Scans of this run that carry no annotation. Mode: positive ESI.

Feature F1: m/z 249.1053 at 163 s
(115.054, 48%)
(116.064, 100%)
(128.067, 75%)
(128.994, 48%)
(129.071, 54%)
(130.075, 43%)
(142.073, 44%)
(159.077, 41%)
(166.904, 52%)
(171.053, 47%)
(172.025, 41%)
(177.055, 43%)
(177.163, 46%)
(181.081, 56%)
(190.067, 65%)
(191.100, 74%)
(193.141, 53%)
(196.084, 51%)
(216.942, 55%)
(218.013, 56%)
(229.107, 40%)
(247.036, 46%)

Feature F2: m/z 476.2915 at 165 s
(133.087, 12%)
(140.842, 10%)
(169.081, 9%)
(177.110, 18%)
(193.108, 10%)
(211.076, 18%)
(221.134, 14%)
(228.070, 11%)
(230.112, 16%)
(249.102, 10%)
(321.081, 10%)
(383.131, 10%)
(394.238, 13%)
(439.241, 12%)
(451.978, 11%)
(456.775, 11%)
(458.180, 14%)
(459.277, 100%)
(460.287, 14%)
(460.564, 10%)
(461.278, 13%)
(465.304, 9%)

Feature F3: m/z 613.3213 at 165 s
(95.118, 78%)
(117.070, 75%)
(173.128, 65%)
(181.053, 68%)
(194.088, 81%)
(233.098, 70%)
(240.132, 65%)
(253.100, 64%)
(254.048, 86%)
(340.203, 73%)
(396.018, 64%)
(409.186, 67%)
(418.171, 76%)
(445.142, 67%)
(500.217, 64%)
(510.092, 71%)
(567.597, 100%)
(577.325, 70%)
(586.952, 92%)
(590.085, 70%)
(605.861, 67%)
(609.742, 71%)

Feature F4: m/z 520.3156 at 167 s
(133.085, 39%)
(195.079, 37%)
(206.049, 36%)
(237.118, 39%)
(252.255, 39%)
(297.154, 40%)
(319.706, 39%)
(355.186, 45%)
(380.133, 49%)
(390.843, 37%)
(399.128, 37%)
(414.221, 39%)
(453.930, 50%)
(459.284, 49%)
(489.482, 46%)
(503.301, 100%)
(505.455, 43%)
(509.256, 43%)
(516.612, 53%)
(517.300, 52%)
(518.110, 52%)
(518.235, 50%)

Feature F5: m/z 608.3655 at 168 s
(94.047, 33%)
(133.088, 62%)
(151.073, 31%)
(167.074, 42%)
(175.098, 35%)
(225.074, 31%)
(275.057, 36%)
(275.932, 34%)
(277.315, 31%)
(309.856, 33%)
(417.325, 44%)
(447.260, 38%)
(489.534, 41%)
(525.730, 52%)
(531.132, 32%)
(546.319, 37%)
(549.197, 38%)
(591.294, 32%)
(591.358, 100%)
(592.357, 48%)
(605.222, 48%)
(606.222, 48%)

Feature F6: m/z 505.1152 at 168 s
(120.086, 24%)
(127.094, 26%)
(133.086, 100%)
(175.103, 28%)
(177.112, 42%)
(221.139, 35%)
(222.137, 27%)
(262.168, 30%)
(279.114, 33%)
(351.214, 25%)
(353.182, 25%)
(369.064, 27%)
(370.132, 26%)
(383.162, 26%)
(415.255, 37%)
(443.162, 41%)
(463.314, 37%)
(463.344, 24%)
(472.219, 26%)
(482.262, 24%)
(484.178, 25%)
(503.315, 53%)

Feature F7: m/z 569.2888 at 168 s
(136.080, 73%)
(161.096, 67%)
(237.119, 70%)
(265.264, 77%)
(268.179, 76%)
(283.081, 81%)
(323.123, 64%)
(357.098, 74%)
(376.144, 74%)
(384.183, 73%)
(388.156, 69%)
(428.501, 74%)
(509.261, 69%)
(526.515, 70%)
(532.064, 76%)
(532.307, 73%)
(532.803, 91%)
(550.490, 71%)
(552.565, 100%)
(563.320, 86%)
(566.304, 69%)
(566.948, 70%)

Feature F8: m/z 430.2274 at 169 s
(86.972, 50%)
(157.140, 54%)
(173.131, 68%)
(181.057, 50%)
(192.149, 50%)
(201.106, 47%)
(216.124, 100%)
(218.107, 46%)
(235.141, 47%)
(237.797, 49%)
(265.157, 44%)
(276.051, 49%)
(278.184, 44%)
(300.156, 84%)
(311.733, 61%)
(340.680, 67%)
(341.096, 44%)
(385.120, 44%)
(399.236, 63%)
(411.052, 49%)
(412.225, 47%)
(428.193, 49%)

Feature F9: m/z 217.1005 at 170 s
(87.059, 25%)
(137.056, 83%)
(158.074, 56%)
(158.961, 57%)
(158.989, 68%)
(164.026, 25%)
(172.041, 87%)
(173.079, 63%)
(174.046, 71%)
(174.990, 65%)
(183.111, 60%)
(184.090, 62%)
(187.072, 65%)
(201.132, 27%)
(204.151, 100%)
(215.052, 56%)

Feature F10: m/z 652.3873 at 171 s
(127.085, 28%)
(220.092, 24%)
(227.160, 25%)
(238.006, 31%)
(240.144, 29%)
(242.113, 34%)
(245.890, 29%)
(269.079, 27%)
(287.151, 36%)
(299.216, 24%)
(305.100, 27%)
(309.170, 36%)
(313.090, 27%)
(323.142, 24%)
(483.280, 25%)
(495.581, 25%)
(507.009, 39%)
(573.201, 24%)
(591.294, 32%)
(617.387, 26%)
(631.645, 33%)
(635.387, 100%)

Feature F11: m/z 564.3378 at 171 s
(133.088, 23%)
(170.055, 21%)
(174.093, 20%)
(177.126, 19%)
(252.154, 21%)
(265.125, 22%)
(267.183, 25%)
(277.093, 18%)
(287.279, 21%)
(323.149, 18%)
(372.851, 21%)
(433.782, 19%)
(443.736, 18%)
(456.133, 19%)
(457.090, 18%)
(481.266, 18%)
(503.310, 33%)
(536.950, 18%)
(544.237, 18%)
(547.334, 100%)
(548.330, 53%)
(552.223, 21%)

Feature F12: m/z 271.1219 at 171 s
(96.090, 56%)
(104.908, 65%)
(109.068, 59%)
(112.028, 66%)
(124.969, 56%)
(133.028, 54%)
(142.109, 59%)
(154.032, 48%)
(173.026, 51%)
(177.007, 86%)
(193.058, 65%)
(193.119, 55%)
(219.031, 48%)
(223.057, 56%)
(228.054, 66%)
(252.246, 55%)
(252.999, 58%)
(253.151, 83%)
(261.079, 69%)
(269.053, 48%)
(269.140, 100%)
(269.207, 65%)

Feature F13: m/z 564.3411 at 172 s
(133.088, 26%)
(151.122, 30%)
(191.105, 30%)
(203.047, 27%)
(211.059, 31%)
(263.010, 28%)
(265.108, 26%)
(303.077, 26%)
(323.148, 41%)
(367.194, 26%)
(441.265, 29%)
(476.150, 26%)
(517.490, 37%)
(526.492, 28%)
(536.627, 33%)
(537.158, 25%)
(539.096, 30%)
(547.329, 100%)
(548.338, 51%)
(560.923, 30%)
(561.074, 27%)
(561.550, 38%)

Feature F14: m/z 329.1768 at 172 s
(146.057, 56%)
(154.050, 55%)
(171.006, 61%)
(175.040, 50%)
(176.153, 70%)
(207.065, 57%)
(217.124, 51%)
(230.127, 60%)
(237.096, 61%)
(243.145, 59%)
(271.058, 59%)
(283.165, 51%)
(291.154, 56%)
(293.099, 57%)
(295.196, 52%)
(304.138, 67%)
(311.105, 52%)
(311.132, 100%)
(312.119, 52%)
(313.253, 54%)
(326.668, 66%)
(327.163, 55%)

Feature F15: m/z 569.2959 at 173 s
(107.932, 59%)
(109.033, 81%)
(137.061, 69%)
(182.049, 61%)
(195.121, 63%)
(199.063, 98%)
(229.928, 67%)
(293.147, 66%)
(298.098, 70%)
(358.407, 77%)
(366.226, 66%)
(484.436, 60%)
(485.212, 60%)
(518.613, 63%)
(519.583, 63%)
(527.273, 64%)
(527.616, 66%)
(539.549, 82%)
(551.298, 63%)
(566.294, 100%)
(566.825, 67%)
(567.196, 63%)

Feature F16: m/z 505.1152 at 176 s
(103.062, 54%)
(104.025, 73%)
(133.102, 59%)
(136.077, 100%)
(138.116, 54%)
(163.151, 65%)
(181.059, 51%)
(197.158, 69%)
(199.108, 66%)
(209.155, 63%)
(236.073, 66%)
(249.114, 50%)
(309.194, 58%)
(345.102, 65%)
(382.711, 66%)
(390.383, 54%)
(406.057, 54%)
(414.266, 50%)
(415.255, 51%)
(475.776, 65%)
(490.786, 59%)
(503.321, 56%)

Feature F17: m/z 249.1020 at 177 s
(109.101, 57%)
(114.913, 52%)
(124.971, 59%)
(127.074, 64%)
(128.063, 67%)
(131.048, 57%)
(139.051, 67%)
(141.069, 67%)
(160.055, 79%)
(173.053, 60%)
(183.200, 33%)
(197.130, 59%)
(198.978, 100%)
(204.080, 79%)
(218.098, 74%)
(229.126, 69%)
(231.100, 59%)
(232.145, 24%)
(233.152, 47%)
(234.041, 69%)
(242.100, 76%)
(247.092, 69%)

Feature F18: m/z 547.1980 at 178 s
(93.912, 73%)
(133.081, 61%)
(145.097, 63%)
(169.107, 56%)
(209.126, 56%)
(233.983, 60%)
(263.142, 69%)
(263.798, 57%)
(268.156, 63%)
(286.089, 63%)
(299.929, 57%)
(303.128, 77%)
(382.076, 57%)
(481.174, 59%)
(485.265, 77%)
(505.948, 66%)
(509.243, 76%)
(526.499, 100%)
(526.994, 96%)
(531.394, 60%)
(533.304, 57%)
(544.219, 66%)

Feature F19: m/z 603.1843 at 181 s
(131.068, 69%)
(174.122, 71%)
(180.116, 76%)
(181.046, 79%)
(209.075, 69%)
(249.104, 85%)
(277.166, 85%)
(310.122, 90%)
(362.121, 69%)
(425.176, 90%)
(428.255, 76%)
(500.488, 92%)
(507.668, 95%)
(512.748, 76%)
(513.153, 77%)
(534.941, 85%)
(547.213, 100%)
(548.862, 85%)
(571.911, 77%)
(573.568, 85%)
(591.364, 73%)
(601.188, 89%)

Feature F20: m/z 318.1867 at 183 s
(90.875, 24%)
(102.065, 22%)
(111.078, 21%)
(133.087, 54%)
(143.100, 26%)
(146.093, 20%)
(155.100, 41%)
(168.101, 23%)
(177.112, 97%)
(178.118, 21%)
(199.125, 21%)
(221.140, 100%)
(238.076, 21%)
(243.148, 28%)
(252.161, 23%)
(263.126, 22%)
(283.143, 22%)
(285.164, 21%)
(296.084, 26%)
(297.185, 24%)
(299.053, 24%)
(318.188, 37%)

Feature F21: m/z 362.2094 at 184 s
(124.084, 39%)
(146.093, 37%)
(155.100, 93%)
(168.104, 37%)
(177.112, 100%)
(195.125, 43%)
(199.131, 53%)
(208.131, 47%)
(210.019, 39%)
(227.079, 38%)
(230.184, 39%)
(231.085, 37%)
(243.151, 72%)
(327.211, 42%)
(330.184, 45%)
(340.225, 64%)
(341.673, 41%)
(351.204, 85%)
(351.702, 99%)
(359.173, 43%)
(360.174, 70%)
(360.200, 44%)

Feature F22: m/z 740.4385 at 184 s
(135.102, 33%)
(172.075, 34%)
(177.110, 51%)
(267.157, 35%)
(315.118, 36%)
(362.154, 42%)
(367.190, 33%)
(375.249, 33%)
(503.279, 32%)
(513.324, 36%)
(544.934, 34%)
(633.181, 38%)
(639.323, 39%)
(678.381, 36%)
(708.713, 39%)
(721.533, 36%)
(723.438, 100%)
(724.457, 52%)
(737.746, 64%)
(737.949, 41%)
(738.093, 37%)
(738.336, 59%)

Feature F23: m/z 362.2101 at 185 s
(109.892, 36%)
(111.045, 27%)
(116.844, 27%)
(133.086, 48%)
(146.090, 31%)
(175.145, 27%)
(177.109, 57%)
(188.105, 56%)
(190.092, 29%)
(199.127, 51%)
(209.155, 28%)
(221.136, 75%)
(232.128, 51%)
(241.135, 28%)
(244.154, 29%)
(250.164, 29%)
(315.136, 30%)
(319.109, 28%)
(340.710, 27%)
(351.202, 100%)
(360.181, 28%)
(360.709, 28%)

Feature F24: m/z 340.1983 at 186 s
(102.069, 30%)
(133.088, 26%)
(134.091, 25%)
(155.102, 50%)
(158.032, 26%)
(166.092, 28%)
(177.111, 100%)
(178.227, 29%)
(191.034, 39%)
(199.122, 35%)
(208.137, 25%)
(221.138, 77%)
(226.055, 25%)
(234.047, 29%)
(278.052, 25%)
(292.099, 27%)
(296.181, 25%)
(297.157, 30%)
(302.104, 26%)
(323.154, 30%)
(326.844, 27%)
(329.188, 31%)

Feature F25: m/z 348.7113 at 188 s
(122.057, 21%)
(133.083, 41%)
(155.101, 17%)
(173.019, 16%)
(188.099, 30%)
(199.130, 18%)
(220.066, 16%)
(221.114, 24%)
(232.127, 28%)
(243.152, 31%)
(259.206, 17%)
(261.933, 16%)
(265.164, 19%)
(286.177, 17%)
(291.079, 18%)
(303.115, 16%)
(310.080, 17%)
(310.105, 16%)
(333.058, 17%)
(340.208, 100%)
(340.262, 22%)
(340.714, 26%)

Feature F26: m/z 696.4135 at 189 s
(129.103, 39%)
(133.079, 43%)
(153.998, 39%)
(181.051, 48%)
(186.129, 40%)
(187.110, 45%)
(211.116, 39%)
(265.167, 42%)
(307.182, 40%)
(313.073, 42%)
(353.160, 45%)
(415.182, 39%)
(609.531, 46%)
(646.373, 57%)
(646.872, 98%)
(652.621, 44%)
(661.230, 53%)
(670.908, 49%)
(674.340, 44%)
(678.387, 42%)
(679.406, 100%)
(680.411, 64%)

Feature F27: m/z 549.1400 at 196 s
(98.975, 83%)
(139.046, 80%)
(163.070, 71%)
(167.025, 67%)
(175.100, 78%)
(210.002, 77%)
(266.084, 65%)
(359.897, 100%)
(363.102, 67%)
(423.904, 67%)
(456.133, 68%)
(496.281, 100%)
(505.464, 87%)
(517.313, 75%)
(517.693, 88%)
(518.074, 68%)
(522.493, 80%)
(523.901, 84%)
(534.117, 74%)
(541.344, 91%)
(546.286, 77%)
(547.172, 81%)

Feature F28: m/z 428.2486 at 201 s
(102.071, 17%)
(131.072, 14%)
(133.088, 100%)
(175.072, 16%)
(177.111, 66%)
(199.126, 64%)
(221.141, 84%)
(222.141, 15%)
(234.151, 14%)
(243.150, 36%)
(265.166, 50%)
(272.098, 20%)
(276.153, 18%)
(309.194, 15%)
(339.052, 16%)
(348.174, 15%)
(362.238, 15%)
(381.217, 16%)
(382.146, 14%)
(384.735, 18%)
(406.249, 23%)
(425.517, 15%)

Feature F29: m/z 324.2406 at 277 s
(121.104, 30%)
(137.166, 7%)
(161.129, 29%)
(167.102, 24%)
(173.156, 29%)
(205.071, 27%)
(234.189, 37%)
(245.032, 24%)
(247.245, 23%)
(262.106, 18%)
(267.160, 20%)
(267.261, 46%)
(276.927, 23%)
(277.182, 32%)
(285.278, 100%)
(286.284, 31%)
(289.174, 15%)
(293.194, 22%)
(303.284, 16%)
(305.231, 32%)

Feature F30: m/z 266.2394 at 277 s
(95.088, 65%)
(131.002, 53%)
(158.999, 60%)
(167.001, 68%)
(172.041, 60%)
(177.003, 72%)
(191.111, 89%)
(205.019, 53%)
(209.209, 28%)
(219.010, 32%)
(221.026, 70%)
(221.056, 30%)
(227.118, 63%)
(235.910, 70%)
(248.241, 51%)
(249.186, 89%)
(255.095, 100%)
(264.229, 65%)

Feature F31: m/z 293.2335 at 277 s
(82.033, 17%)
(102.088, 11%)
(138.107, 10%)
(142.122, 17%)
(160.067, 18%)
(160.133, 100%)
(161.133, 16%)
(161.834, 5%)
(178.929, 17%)
(199.976, 15%)
(205.119, 15%)
(209.120, 16%)
(217.000, 15%)
(235.128, 15%)
(245.110, 18%)
(247.170, 12%)
(250.026, 17%)
(273.221, 18%)
(277.169, 9%)
(284.107, 15%)
(291.147, 17%)
(291.231, 9%)

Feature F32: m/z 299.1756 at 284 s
(86.901, 15%)
(102.009, 13%)
(115.989, 24%)
(120.951, 15%)
(137.096, 16%)
(155.106, 16%)
(159.124, 27%)
(165.127, 15%)
(171.139, 13%)
(217.147, 15%)
(227.078, 14%)
(232.108, 21%)
(240.231, 100%)
(243.084, 15%)
(257.252, 25%)
(258.246, 37%)
(261.150, 18%)
(277.136, 18%)
(279.150, 15%)
(282.278, 13%)
(283.161, 17%)
(297.176, 17%)

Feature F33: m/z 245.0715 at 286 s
(98.018, 100%)
(114.094, 86%)
(115.026, 92%)
(129.112, 92%)
(144.998, 90%)
(148.108, 67%)
(190.056, 29%)
(190.954, 53%)
(198.978, 57%)
(243.073, 35%)
(243.101, 78%)

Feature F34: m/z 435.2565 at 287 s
(87.962, 57%)
(102.067, 70%)
(178.112, 60%)
(185.784, 70%)
(188.020, 64%)
(190.122, 70%)
(221.140, 60%)
(235.800, 64%)
(243.147, 63%)
(263.255, 54%)
(277.163, 67%)
(301.208, 58%)
(323.260, 58%)
(334.264, 58%)
(335.175, 66%)
(337.200, 54%)
(363.204, 63%)
(376.982, 59%)
(402.475, 54%)
(412.214, 63%)
(417.192, 53%)
(433.258, 100%)

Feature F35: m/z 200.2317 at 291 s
(126.952, 67%)
(155.106, 100%)
(158.956, 93%)
(172.798, 81%)
(175.011, 93%)
(181.089, 72%)
(183.146, 100%)

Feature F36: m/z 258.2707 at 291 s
(131.000, 38%)
(131.096, 50%)
(166.978, 56%)
(169.218, 15%)
(197.918, 49%)
(200.232, 48%)
(221.156, 54%)
(222.900, 56%)
(223.048, 52%)
(224.990, 61%)
(255.235, 58%)
(256.264, 100%)

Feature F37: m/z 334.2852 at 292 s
(123.043, 20%)
(137.131, 26%)
(147.978, 20%)
(162.050, 27%)
(167.007, 22%)
(175.113, 20%)
(217.120, 18%)
(223.096, 23%)
(227.208, 26%)
(240.005, 45%)
(245.026, 23%)
(252.262, 19%)
(257.980, 22%)
(263.003, 29%)
(277.173, 25%)
(280.260, 25%)
(281.116, 36%)
(298.271, 20%)
(316.285, 100%)
(317.167, 19%)
(317.287, 30%)
(332.278, 39%)

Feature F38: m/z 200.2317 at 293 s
(121.953, 67%)
(141.090, 67%)
(141.133, 69%)
(142.125, 64%)
(155.111, 100%)
(160.997, 60%)
(163.148, 85%)
(180.949, 75%)

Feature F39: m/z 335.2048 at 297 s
(109.059, 51%)
(119.890, 50%)
(143.040, 43%)
(144.132, 30%)
(179.027, 33%)
(191.141, 49%)
(196.968, 64%)
(201.126, 40%)
(216.098, 29%)
(230.096, 53%)
(246.039, 38%)
(248.794, 50%)
(263.242, 53%)
(271.294, 37%)
(277.183, 36%)
(285.750, 47%)
(309.159, 67%)
(317.855, 32%)
(330.325, 33%)
(333.141, 32%)
(333.200, 100%)
(333.254, 34%)

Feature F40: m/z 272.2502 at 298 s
(116.068, 8%)
(126.990, 6%)
(135.119, 6%)
(137.131, 4%)
(156.960, 9%)
(159.074, 7%)
(183.176, 10%)
(214.198, 5%)
(215.127, 8%)
(219.213, 5%)
(224.239, 14%)
(224.754, 3%)
(236.237, 7%)
(237.219, 7%)
(243.731, 6%)
(254.248, 100%)
(255.248, 31%)
(256.250, 7%)

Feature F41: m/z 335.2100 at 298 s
(107.047, 33%)
(146.934, 34%)
(180.150, 14%)
(194.000, 37%)
(214.189, 46%)
(220.021, 37%)
(235.168, 49%)
(244.992, 32%)
(246.998, 38%)
(274.162, 40%)
(283.734, 16%)
(292.183, 33%)
(298.170, 100%)
(298.273, 25%)
(300.090, 12%)
(316.118, 18%)
(316.688, 15%)
(316.777, 21%)
(318.192, 22%)
(325.801, 26%)
(333.199, 32%)
(333.208, 29%)

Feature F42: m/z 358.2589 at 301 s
(80.075, 22%)
(114.140, 29%)
(115.097, 22%)
(117.947, 29%)
(123.048, 26%)
(159.077, 70%)
(176.110, 23%)
(183.170, 55%)
(207.076, 27%)
(235.095, 23%)
(255.082, 24%)
(272.140, 23%)
(295.198, 23%)
(302.148, 42%)
(306.153, 24%)
(324.280, 40%)
(341.202, 29%)
(341.246, 100%)
(342.241, 29%)
(342.276, 23%)
(356.154, 26%)
(356.277, 50%)

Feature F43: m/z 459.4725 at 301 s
(110.894, 10%)
(124.090, 12%)
(174.027, 14%)
(187.031, 11%)
(228.268, 22%)
(229.068, 14%)
(230.181, 14%)
(230.248, 100%)
(231.252, 21%)
(249.101, 12%)
(268.994, 12%)
(281.907, 10%)
(310.265, 10%)
(318.664, 16%)
(365.034, 13%)
(373.128, 15%)
(390.897, 15%)
(394.020, 12%)
(399.673, 11%)
(401.166, 11%)
(439.262, 12%)
(457.266, 12%)

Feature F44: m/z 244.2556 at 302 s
(97.980, 94%)
(116.049, 47%)
(125.098, 65%)
(130.966, 84%)
(135.007, 98%)
(147.018, 100%)
(159.047, 82%)
(164.006, 31%)
(169.125, 61%)
(207.173, 96%)
(215.040, 82%)
(225.839, 84%)

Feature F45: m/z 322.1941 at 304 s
(86.000, 35%)
(136.919, 27%)
(139.979, 27%)
(140.039, 100%)
(141.034, 33%)
(141.867, 32%)
(150.089, 42%)
(164.108, 42%)
(175.005, 35%)
(176.081, 34%)
(209.091, 41%)
(217.161, 40%)
(219.107, 28%)
(223.099, 35%)
(228.141, 35%)
(261.028, 27%)
(262.148, 30%)
(263.132, 28%)
(269.144, 28%)
(281.132, 40%)
(291.143, 33%)
(319.176, 35%)

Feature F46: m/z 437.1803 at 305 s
(115.090, 52%)
(174.083, 52%)
(219.013, 51%)
(227.169, 56%)
(229.002, 43%)
(271.225, 46%)
(288.937, 48%)
(306.157, 54%)
(307.356, 44%)
(341.242, 45%)
(346.027, 56%)
(353.283, 39%)
(360.086, 50%)
(377.295, 46%)
(388.176, 58%)
(389.251, 40%)
(399.208, 51%)
(419.266, 48%)
(428.320, 64%)
(429.189, 40%)
(435.192, 45%)
(435.273, 100%)

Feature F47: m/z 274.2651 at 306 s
(115.959, 17%)
(141.088, 20%)
(142.128, 12%)
(147.105, 16%)
(158.966, 17%)
(184.017, 12%)
(209.921, 15%)
(212.231, 13%)
(212.944, 12%)
(225.107, 8%)
(226.222, 16%)
(226.252, 28%)
(227.958, 9%)
(233.982, 21%)
(238.253, 40%)
(250.967, 11%)
(256.264, 100%)
(256.301, 18%)
(257.266, 8%)
(258.255, 15%)
(272.204, 25%)
(272.291, 13%)

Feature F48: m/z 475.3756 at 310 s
(133.088, 74%)
(158.117, 56%)
(171.136, 44%)
(193.155, 53%)
(204.959, 54%)
(234.049, 78%)
(235.290, 49%)
(237.150, 100%)
(269.073, 54%)
(299.198, 47%)
(310.045, 44%)
(327.074, 53%)
(366.881, 60%)
(366.980, 54%)
(383.137, 53%)
(387.118, 44%)
(391.153, 46%)
(406.457, 45%)
(415.222, 48%)
(458.248, 44%)
(461.320, 52%)
(473.265, 47%)

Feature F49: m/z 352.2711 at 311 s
(171.139, 86%)
(197.071, 60%)
(206.052, 74%)
(220.988, 38%)
(237.082, 79%)
(237.153, 88%)
(238.205, 45%)
(247.865, 53%)
(261.192, 57%)
(269.017, 100%)
(276.997, 90%)
(289.133, 90%)
(292.187, 59%)
(299.119, 48%)
(304.068, 74%)
(308.051, 78%)
(313.164, 78%)
(315.210, 52%)
(331.302, 47%)
(333.297, 36%)
(339.902, 40%)
(350.217, 60%)

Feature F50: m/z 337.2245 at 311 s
(127.078, 65%)
(166.056, 76%)
(205.912, 76%)
(209.088, 73%)
(221.088, 89%)
(229.183, 84%)
(234.183, 75%)
(244.988, 80%)
(254.038, 73%)
(257.156, 100%)
(262.998, 78%)
(269.164, 93%)
(279.240, 64%)
(283.125, 80%)
(292.071, 78%)
(295.160, 84%)
(303.048, 75%)
(306.073, 80%)
(307.168, 93%)
(318.210, 73%)
(335.167, 65%)
(335.221, 73%)

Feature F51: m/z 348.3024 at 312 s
(131.084, 47%)
(141.159, 44%)
(160.135, 26%)
(170.954, 88%)
(190.119, 100%)
(209.232, 49%)
(237.110, 46%)
(241.225, 47%)
(241.998, 63%)
(242.782, 41%)
(243.011, 57%)
(282.174, 56%)
(289.138, 68%)
(291.037, 63%)
(303.163, 46%)
(305.259, 26%)
(309.120, 59%)
(325.094, 62%)
(330.296, 74%)
(331.288, 21%)
(346.302, 65%)
(346.353, 82%)

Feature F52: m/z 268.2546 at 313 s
(102.110, 64%)
(103.078, 41%)
(109.102, 85%)
(153.053, 58%)
(175.994, 78%)
(177.013, 100%)
(196.042, 83%)
(206.044, 73%)
(222.110, 58%)
(225.220, 24%)
(225.761, 39%)
(238.254, 53%)
(239.254, 78%)
(240.246, 71%)
(248.138, 64%)
(250.253, 70%)
(264.830, 41%)
(266.214, 64%)

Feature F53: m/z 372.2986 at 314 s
(199.996, 33%)
(215.137, 34%)
(235.122, 40%)
(252.003, 26%)
(253.215, 29%)
(254.217, 33%)
(254.249, 74%)
(254.936, 32%)
(255.219, 26%)
(255.270, 49%)
(268.130, 46%)
(281.974, 28%)
(286.288, 32%)
(303.094, 34%)
(304.960, 33%)
(310.816, 30%)
(313.213, 100%)
(313.252, 26%)
(329.234, 31%)
(353.208, 33%)
(355.137, 29%)
(357.248, 51%)

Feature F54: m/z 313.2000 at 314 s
(123.015, 56%)
(132.073, 71%)
(136.052, 26%)
(152.075, 60%)
(169.933, 48%)
(176.851, 90%)
(177.062, 64%)
(183.095, 70%)
(192.113, 74%)
(195.104, 62%)
(219.013, 26%)
(236.987, 55%)
(247.900, 42%)
(253.157, 52%)
(253.227, 60%)
(275.241, 69%)
(277.222, 41%)
(280.129, 62%)
(293.177, 36%)
(311.132, 26%)
(313.197, 100%)

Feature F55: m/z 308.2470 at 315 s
(136.005, 39%)
(136.131, 56%)
(174.990, 63%)
(177.028, 33%)
(195.120, 35%)
(205.085, 43%)
(216.022, 33%)
(227.157, 19%)
(228.981, 35%)
(237.144, 31%)
(247.123, 40%)
(249.142, 100%)
(250.161, 37%)
(260.864, 29%)
(272.166, 22%)
(273.180, 30%)
(273.201, 56%)
(273.771, 19%)
(273.948, 10%)
(291.192, 73%)
(305.381, 29%)

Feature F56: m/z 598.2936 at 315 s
(97.102, 55%)
(133.089, 62%)
(146.088, 54%)
(189.045, 54%)
(249.969, 60%)
(265.163, 63%)
(287.150, 65%)
(320.080, 72%)
(361.208, 54%)
(393.311, 95%)
(401.095, 67%)
(430.266, 63%)
(437.237, 57%)
(458.086, 54%)
(527.940, 81%)
(541.325, 53%)
(559.627, 53%)
(565.324, 52%)
(575.666, 64%)
(591.477, 69%)
(593.313, 62%)
(595.345, 100%)

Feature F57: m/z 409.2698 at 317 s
(95.090, 74%)
(111.080, 68%)
(129.069, 92%)
(165.065, 85%)
(175.899, 70%)
(209.993, 96%)
(262.261, 75%)
(264.140, 100%)
(268.277, 74%)
(275.756, 68%)
(281.166, 72%)
(281.246, 91%)
(306.231, 87%)
(308.229, 74%)
(316.030, 72%)
(345.705, 94%)
(362.188, 98%)
(367.804, 68%)
(391.291, 68%)
(406.325, 66%)
(406.716, 64%)
(407.190, 98%)

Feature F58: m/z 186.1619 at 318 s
(98.960, 23%)
(115.099, 23%)
(122.090, 22%)
(128.031, 22%)
(128.108, 13%)
(129.096, 19%)
(136.103, 23%)
(142.119, 20%)
(144.989, 19%)
(146.869, 3%)
(154.069, 22%)
(156.134, 27%)
(157.143, 28%)
(158.037, 14%)
(161.134, 11%)
(184.206, 19%)
(186.165, 100%)

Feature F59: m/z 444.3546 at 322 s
(97.119, 36%)
(135.002, 43%)
(151.137, 50%)
(154.925, 35%)
(156.079, 57%)
(260.164, 41%)
(269.922, 39%)
(293.164, 42%)
(313.048, 46%)
(325.272, 35%)
(326.225, 51%)
(327.283, 47%)
(348.690, 44%)
(359.033, 42%)
(369.179, 37%)
(392.248, 37%)
(398.882, 42%)
(401.777, 53%)
(405.322, 36%)
(411.274, 47%)
(441.239, 37%)
(442.351, 100%)

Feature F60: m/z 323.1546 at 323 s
(103.055, 39%)
(131.091, 50%)
(148.089, 46%)
(155.017, 41%)
(157.089, 44%)
(161.098, 41%)
(185.095, 40%)
(203.103, 57%)
(209.944, 45%)
(227.103, 51%)
(242.140, 53%)
(244.111, 42%)
(265.260, 42%)
(267.267, 48%)
(277.100, 41%)
(285.274, 62%)
(285.305, 63%)
(303.197, 54%)
(305.155, 44%)
(313.375, 42%)
(321.165, 62%)
(321.203, 100%)

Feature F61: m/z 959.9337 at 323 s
(197.130, 78%)
(298.871, 51%)
(333.152, 58%)
(350.200, 57%)
(359.217, 72%)
(394.308, 68%)
(499.215, 56%)
(505.200, 60%)
(543.318, 58%)
(697.021, 65%)
(753.448, 62%)
(805.692, 76%)
(812.603, 62%)
(843.213, 67%)
(872.177, 53%)
(893.475, 61%)
(894.457, 65%)
(916.686, 56%)
(927.072, 61%)
(936.542, 93%)
(958.004, 100%)
(958.312, 53%)

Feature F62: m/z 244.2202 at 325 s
(97.025, 60%)
(112.030, 69%)
(155.992, 74%)
(171.123, 81%)
(183.095, 51%)
(189.165, 32%)
(192.141, 78%)
(195.079, 74%)
(202.956, 53%)
(216.104, 17%)
(225.184, 39%)
(226.195, 40%)
(226.219, 42%)
(227.202, 61%)
(228.199, 42%)
(242.215, 89%)
(242.283, 100%)

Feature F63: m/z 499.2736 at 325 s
(131.000, 81%)
(145.101, 59%)
(252.217, 69%)
(273.159, 92%)
(304.960, 63%)
(309.194, 69%)
(329.205, 53%)
(365.198, 73%)
(366.301, 66%)
(377.241, 69%)
(379.230, 97%)
(381.178, 54%)
(382.216, 100%)
(431.038, 58%)
(438.199, 66%)
(441.283, 88%)
(443.359, 54%)
(453.250, 80%)
(463.357, 61%)
(464.308, 68%)
(479.190, 92%)
(497.221, 61%)

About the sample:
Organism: Homo sapiens
Acquired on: maXis
Preparation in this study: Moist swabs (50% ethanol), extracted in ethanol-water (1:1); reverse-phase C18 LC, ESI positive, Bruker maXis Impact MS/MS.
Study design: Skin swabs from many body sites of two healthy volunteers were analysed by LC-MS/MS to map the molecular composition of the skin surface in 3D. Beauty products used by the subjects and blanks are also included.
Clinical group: healthy
Material: skin swab
Extract: ethanol-water (1:1)
Method: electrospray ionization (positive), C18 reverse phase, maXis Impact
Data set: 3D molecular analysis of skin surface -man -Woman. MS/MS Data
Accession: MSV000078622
